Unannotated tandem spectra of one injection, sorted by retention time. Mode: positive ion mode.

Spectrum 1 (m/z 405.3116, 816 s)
170.204; 100
169.179; 61
387.407; 41
187.170; 28
292.269; 24
219.209; 11
155.148; 6
349.273; 5
388.462; 5
359.422; 5
347.372; 4
237.291; 4
187.796; 4
331.351; 4
345.349; 4
235.083; 3
348.315; 3
135.122; 3
330.404; 3

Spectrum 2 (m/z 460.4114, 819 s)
348.425; 100
404.337; 51
321.399; 34
416.469; 13
403.272; 10
140.151; 9
443.373; 9
347.404; 8
442.411; 8
415.429; 4
397.477; 4

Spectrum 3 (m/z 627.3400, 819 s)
515.380; 100
140.143; 22
326.233; 17
184.169; 17
244.156; 14
541.449; 13
472.384; 12
440.804; 10
329.152; 9
310.238; 9
612.676; 9
576.412; 8
486.730; 8
126.854; 8
91.035; 8
518.675; 8
449.974; 8
127.952; 7
132.926; 7

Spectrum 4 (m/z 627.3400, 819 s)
515.589; 100
609.688; 32
567.664; 25
488.683; 25
487.676; 20
514.618; 13
541.746; 12
553.596; 11
595.628; 10
569.700; 9
582.654; 8
612.700; 8
610.652; 8
571.579; 7
526.758; 6
611.743; 6
618.541; 6
437.510; 5
597.759; 5
525.721; 5
593.739; 4
555.783; 4

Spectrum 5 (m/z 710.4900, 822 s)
133.086; 100
277.216; 43
278.218; 41
134.089; 27
233.190; 26
165.091; 24
177.111; 22
234.193; 22
279.223; 20
90.063; 18
121.064; 16
235.196; 11
147.080; 10
135.090; 8
131.070; 7
178.115; 6
171.905; 5
149.095; 5
624.211; 5
179.939; 5
236.294; 5
209.116; 4

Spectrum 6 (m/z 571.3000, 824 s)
135.080; 100
136.083; 51
286.152; 13
326.183; 13
285.148; 10
133.064; 9
325.179; 8
173.096; 8
107.049; 8
327.185; 6
174.099; 6
137.087; 4
134.068; 4
287.154; 4

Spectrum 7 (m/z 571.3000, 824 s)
326.325; 100
286.252; 89
285.275; 74
325.334; 66
327.327; 61
135.124; 57
328.330; 53
266.228; 27
265.235; 22
136.136; 22
458.425; 18
287.313; 18
553.597; 17
284.268; 15
329.258; 14
283.264; 13
459.468; 11
173.176; 9
159.120; 8
552.574; 7
476.477; 7
267.303; 7

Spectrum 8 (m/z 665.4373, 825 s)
563.521; 100
647.601; 64
648.614; 31
581.555; 9
609.583; 3

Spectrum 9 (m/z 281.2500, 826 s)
245.295; 100
123.142; 52
235.294; 45
264.238; 31
97.095; 30
225.273; 26
197.233; 24
165.205; 21
155.191; 20
181.213; 19
169.070; 17
253.201; 17
183.208; 15
167.210; 15
137.173; 14
239.260; 12
163.193; 12
141.156; 11
189.216; 11
175.217; 9
125.083; 9
246.165; 9

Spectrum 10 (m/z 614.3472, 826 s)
140.143; 100
501.364; 97
502.367; 39
329.112; 17
595.475; 16
273.085; 15
458.395; 14
141.146; 12
483.354; 11
599.473; 10
459.400; 9
362.228; 9
474.349; 8
357.068; 7
596.474; 7
474.390; 7
460.411; 6
500.368; 6
475.352; 5
359.066; 5
133.085; 4
461.417; 4

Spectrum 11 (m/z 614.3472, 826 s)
501.559; 100
502.546; 41
595.702; 26
596.679; 24
605.223; 17
474.579; 15
458.516; 14
599.713; 10
597.636; 9
483.664; 7
475.505; 7
357.228; 5
556.686; 5
500.691; 5
554.728; 4
461.727; 4
460.537; 4
359.256; 3

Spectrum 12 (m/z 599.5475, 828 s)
487.580; 100
140.176; 5

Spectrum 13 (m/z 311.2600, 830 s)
123.141; 100
283.308; 56
255.229; 44
223.238; 36
155.139; 33
189.160; 28
137.035; 23
153.125; 20
111.152; 18
276.191; 16
213.268; 16
197.245; 16
169.210; 14
177.165; 12
135.168; 11
252.279; 11
167.203; 10
241.172; 10
256.048; 9
267.204; 9
138.144; 9

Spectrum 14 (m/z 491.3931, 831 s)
379.402; 100
482.342; 17
337.372; 16
378.396; 13
473.420; 10
392.356; 7
431.384; 5
433.453; 5
482.954; 4
225.232; 3
476.523; 3

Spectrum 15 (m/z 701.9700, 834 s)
133.086; 100
177.112; 33
291.232; 26
247.205; 20
134.089; 15
121.065; 14
131.070; 14
292.234; 13
248.209; 12
165.090; 12
147.080; 10
175.096; 9
90.063; 7
117.091; 7
102.067; 6
221.138; 6
209.118; 5
124.080; 5
178.115; 4
149.097; 3
140.143; 3
273.220; 3

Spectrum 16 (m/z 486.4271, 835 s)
374.446; 100
469.421; 37
468.503; 33
347.394; 27
441.459; 23
351.397; 15
451.458; 14
140.147; 10
428.481; 8
353.417; 8
354.407; 8
430.388; 6
431.208; 6
467.729; 5
426.396; 5
440.470; 5
410.439; 5
375.315; 4
265.330; 4
454.444; 4
348.333; 4
385.454; 4

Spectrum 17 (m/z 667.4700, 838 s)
607.235; 100
133.086; 51
625.245; 42
379.121; 29
134.089; 24
341.104; 23
278.219; 22
397.130; 20
277.215; 17
234.193; 16
90.063; 14
233.190; 12
279.222; 11
323.093; 10
135.090; 10
227.201; 10
165.091; 9
121.065; 9
235.196; 7
177.111; 7
280.224; 7
147.080; 6

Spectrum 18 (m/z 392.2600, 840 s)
308.187; 100
307.184; 98
306.181; 30
374.243; 25
290.183; 8
207.113; 7
223.126; 4

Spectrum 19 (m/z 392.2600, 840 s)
307.365; 100
374.455; 99
308.365; 52
306.359; 26
289.352; 16
290.348; 12
309.368; 6
363.417; 4

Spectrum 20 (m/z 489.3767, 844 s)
377.437; 100
471.498; 21
378.073; 9
474.533; 8
433.316; 7
223.241; 3

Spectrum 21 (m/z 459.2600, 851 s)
403.202; 100
459.264; 19
347.140; 11

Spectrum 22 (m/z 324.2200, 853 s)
306.369; 100
307.296; 31
279.331; 28
247.233; 20
296.183; 18
268.300; 16
267.277; 12
265.279; 8
288.325; 8
266.297; 8
149.140; 7
251.236; 7
223.203; 6
283.291; 5
123.140; 5
252.024; 5
191.214; 5
203.260; 4
245.296; 4
221.267; 4
201.174; 4
140.144; 3

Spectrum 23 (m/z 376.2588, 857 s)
357.417; 100
302.361; 97
359.388; 94
348.351; 37
318.150; 36
209.219; 32
320.395; 32
313.326; 30
344.418; 29
319.312; 28
304.367; 25
123.153; 20
265.325; 18
333.369; 14
140.111; 14
273.000; 12

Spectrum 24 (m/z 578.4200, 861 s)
133.086; 100
278.219; 49
277.216; 43
234.193; 30
134.089; 30
165.090; 30
233.189; 24
121.064; 24
177.111; 23
166.094; 20
279.222; 18
90.063; 17
122.068; 13
135.089; 11
178.115; 10
209.117; 9
148.083; 8
147.080; 8
322.243; 8
235.196; 8
448.260; 8
561.390; 7

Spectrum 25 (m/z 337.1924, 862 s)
281.222; 100
309.323; 77
301.349; 22
281.858; 16
279.327; 11
225.198; 10
320.204; 10
191.225; 8
123.140; 7
318.372; 6
179.151; 6
149.039; 5
277.329; 5
302.106; 5
305.354; 5
290.828; 4
189.200; 4
211.266; 3

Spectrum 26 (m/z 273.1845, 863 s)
149.085; 100
245.300; 64
203.201; 61
227.226; 35
229.220; 27
201.195; 25
175.152; 25
135.118; 19
161.197; 18
177.175; 17
169.154; 16
137.184; 13
170.199; 8
107.129; 8
157.195; 7
216.192; 7
171.195; 7
185.156; 6
205.242; 5
145.161; 4
140.120; 4
143.175; 4

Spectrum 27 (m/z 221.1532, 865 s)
203.231; 100
165.207; 41
179.161; 20
193.222; 16
133.176; 15
123.141; 14
175.213; 12
204.178; 8
177.206; 7
161.183; 7
135.177; 6
152.179; 4
139.084; 4
147.132; 4

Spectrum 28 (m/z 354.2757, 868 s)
336.411; 100
103.141; 83
337.411; 49
175.113; 36
296.318; 21
233.196; 8
277.316; 6
297.264; 6
267.284; 5
322.140; 4
176.075; 4
226.039; 3

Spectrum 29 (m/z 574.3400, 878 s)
462.532; 100
556.682; 92
461.554; 89
557.556; 48
555.635; 33
515.661; 30
516.553; 22
514.671; 21
538.666; 21
490.543; 21
539.592; 20
435.531; 19
528.694; 17
517.737; 17
541.850; 16
542.667; 15
500.680; 13
558.739; 13
511.542; 11
523.669; 11
497.382; 10
471.717; 8

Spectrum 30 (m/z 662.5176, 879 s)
550.394; 100
662.519; 72
395.263; 53
508.395; 26
507.388; 24
396.271; 21
463.326; 16
464.329; 12
421.279; 10
576.454; 8
241.140; 7
575.451; 6
156.138; 6
549.388; 6
140.107; 4
533.401; 4
353.265; 4

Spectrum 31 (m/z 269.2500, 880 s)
213.235; 100
251.289; 96
109.139; 54
123.153; 50
212.228; 33
177.202; 21
149.178; 19
99.120; 14
157.108; 13
165.202; 12
95.131; 11
151.141; 10
155.071; 9
111.063; 7
156.128; 7
207.253; 6
252.207; 5
223.272; 5
195.218; 5
97.114; 4
100.973; 3

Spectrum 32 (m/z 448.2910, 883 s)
279.229; 100
210.148; 83
227.200; 70
167.104; 30
336.214; 24
133.086; 20
239.197; 16
140.143; 8
387.318; 8
291.194; 7
127.072; 6
177.112; 5
95.085; 5
149.059; 4
149.015; 3

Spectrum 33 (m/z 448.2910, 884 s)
439.914; 100
390.427; 71
430.510; 18
431.459; 10
393.195; 4
391.285; 4
167.204; 3

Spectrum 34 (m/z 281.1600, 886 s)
207.184; 100
206.189; 53
205.203; 28
151.133; 17
149.180; 11
264.304; 11
150.092; 10
225.231; 10
235.277; 8
123.158; 7
181.233; 6

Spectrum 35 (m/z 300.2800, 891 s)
300.276; 100
140.143; 52
263.732; 17
264.234; 3
141.146; 2

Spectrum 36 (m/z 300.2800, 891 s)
263.903; 100
292.041; 37
244.245; 19
265.217; 6
242.931; 5
240.134; 4
293.251; 3

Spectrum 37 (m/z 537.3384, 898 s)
520.354; 100
519.535; 36
504.342; 32
424.509; 31
425.469; 13
282.188; 9
492.528; 9
477.558; 8
281.233; 7
423.478; 7
518.592; 6
521.510; 4
484.574; 3
493.700; 3

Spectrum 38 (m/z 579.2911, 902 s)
301.205; 100
302.190; 98
562.536; 36
563.544; 17
467.480; 15
561.543; 15
536.533; 12
571.774; 10
545.525; 8
548.488; 8
570.905; 7
522.571; 7
468.394; 7
547.513; 6
402.408; 6
451.509; 6
535.462; 6
519.534; 5
520.424; 5
505.774; 5
184.122; 5
528.372; 5

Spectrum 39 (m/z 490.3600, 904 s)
431.216; 100
104.107; 60
361.212; 12
377.252; 10
133.086; 8
378.256; 8
473.336; 7
279.222; 5
134.089; 4
360.208; 4
278.217; 4
146.981; 4
335.254; 4
166.094; 3

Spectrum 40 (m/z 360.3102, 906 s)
342.390; 100
343.328; 51
315.320; 32
165.135; 20
177.153; 18
297.309; 18
316.362; 15
258.249; 14
301.248; 14
304.330; 13
318.397; 13
133.088; 12
210.233; 12
178.195; 11
332.409; 10
121.163; 9
205.248; 8
149.173; 7
134.080; 7
219.157; 7
253.308; 7
209.188; 7

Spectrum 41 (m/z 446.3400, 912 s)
317.185; 100
316.183; 56
429.311; 34
133.086; 30
165.091; 15
279.223; 14
134.089; 11
121.064; 11
140.143; 11
315.181; 11
277.217; 11
167.095; 10
166.094; 8
210.119; 8
90.063; 6
122.067; 5
208.217; 5
172.923; 5
181.920; 5
247.232; 5
265.075; 4
332.200; 4

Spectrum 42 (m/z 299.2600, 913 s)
282.353; 100
199.173; 71
271.226; 39
231.155; 12
200.105; 9
149.179; 7
201.188; 6
177.227; 4
219.155; 4
283.097; 3
225.284; 3

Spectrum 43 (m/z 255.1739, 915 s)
195.197; 100
237.295; 60
238.144; 8
196.068; 4
209.252; 4

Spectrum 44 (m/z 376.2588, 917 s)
358.371; 100
293.284; 14
357.428; 9
359.207; 9
302.371; 9
331.373; 5
340.393; 4
344.152; 4

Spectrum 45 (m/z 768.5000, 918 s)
103.039; 100
104.042; 16
277.216; 11
278.219; 10
233.189; 10
234.193; 8
147.065; 7
121.064; 6
165.091; 5
105.043; 5
279.222; 5
133.086; 4
147.080; 4

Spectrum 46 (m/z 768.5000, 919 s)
750.695; 100
751.703; 49
235.210; 35
277.305; 33
278.334; 29
236.190; 22
638.552; 20
279.266; 20
322.351; 17
321.288; 16
323.286; 11
191.159; 10
280.243; 9
639.576; 9
367.341; 7
749.692; 7
233.262; 6
324.361; 6
637.597; 6
368.344; 6
412.392; 5
299.294; 5

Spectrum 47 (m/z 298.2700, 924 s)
280.349; 100
282.272; 12
242.241; 6
271.119; 4
197.254; 4
241.169; 3

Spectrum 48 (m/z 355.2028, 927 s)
287.207; 100
299.212; 34
231.191; 22
287.866; 8
337.377; 4

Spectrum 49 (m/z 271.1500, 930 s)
121.065; 100
165.091; 44
133.086; 19
271.149; 8
209.117; 7
93.070; 7
147.080; 7

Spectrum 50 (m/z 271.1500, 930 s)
165.128; 100
209.190; 49
177.179; 35
89.094; 27
133.085; 24
183.186; 16
253.279; 11
227.212; 10
121.127; 9
165.854; 3

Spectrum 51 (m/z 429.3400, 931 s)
384.401; 100
383.455; 30
271.263; 28
272.245; 24
317.290; 10
316.316; 6
385.036; 5

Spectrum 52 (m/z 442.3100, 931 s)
379.382; 100
424.458; 57
397.461; 52
425.415; 28
355.323; 28
383.407; 21
396.677; 15
271.280; 11
423.482; 11
361.422; 10
339.390; 8
433.780; 7
384.680; 7
305.995; 6
385.814; 6
398.450; 6
380.355; 6
407.433; 5
354.413; 4
413.376; 4
199.163; 3
267.261; 3

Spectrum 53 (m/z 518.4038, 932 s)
363.433; 100
364.441; 47
390.477; 38
389.366; 25
500.530; 14
406.469; 7
503.526; 7
501.569; 7
462.555; 6
446.538; 6
455.400; 4
473.513; 3

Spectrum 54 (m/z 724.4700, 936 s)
706.696; 100
235.222; 33
278.324; 32
277.342; 30
594.515; 27
707.670; 26
279.241; 19
322.376; 18
236.186; 18
323.325; 9
280.268; 9
593.480; 9
191.161; 8
705.685; 7
233.281; 6
595.503; 6
324.333; 5
368.329; 5
411.394; 4
412.376; 4
255.257; 4
367.341; 4

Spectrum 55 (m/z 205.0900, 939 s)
149.198; 100
188.232; 27
121.138; 19
164.095; 9
149.900; 8
189.041; 5
136.019; 4
145.174; 4
148.053; 3

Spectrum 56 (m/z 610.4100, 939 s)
593.510; 100
355.165; 19
227.227; 17
592.431; 4

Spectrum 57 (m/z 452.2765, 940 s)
311.370; 100
434.443; 22
311.998; 10
435.433; 6
433.521; 3

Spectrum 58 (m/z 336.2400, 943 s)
291.318; 100
318.347; 76
280.326; 25
306.306; 20
319.380; 17
292.071; 9
290.199; 8
196.247; 7
300.359; 6
306.933; 6
195.219; 5
294.299; 5
149.105; 5
151.087; 4
308.289; 3

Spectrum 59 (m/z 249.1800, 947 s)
163.154; 100
191.181; 38
179.143; 37
175.176; 29
135.082; 23
193.222; 18
123.163; 15
149.155; 15
132.148; 10
203.118; 8
230.250; 8
189.239; 7
207.190; 5
127.097; 5
192.189; 4
111.127; 3
153.196; 3
176.202; 3

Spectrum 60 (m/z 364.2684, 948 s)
319.256; 100
346.374; 24
263.135; 15
345.361; 7
347.345; 6
320.188; 3
308.248; 3

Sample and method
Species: Homo sapiens
MS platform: LTQ Orbitrap Velos
Material: primary human airway epithelial cells
Treatment: mock infection
Time: 12 h
Method: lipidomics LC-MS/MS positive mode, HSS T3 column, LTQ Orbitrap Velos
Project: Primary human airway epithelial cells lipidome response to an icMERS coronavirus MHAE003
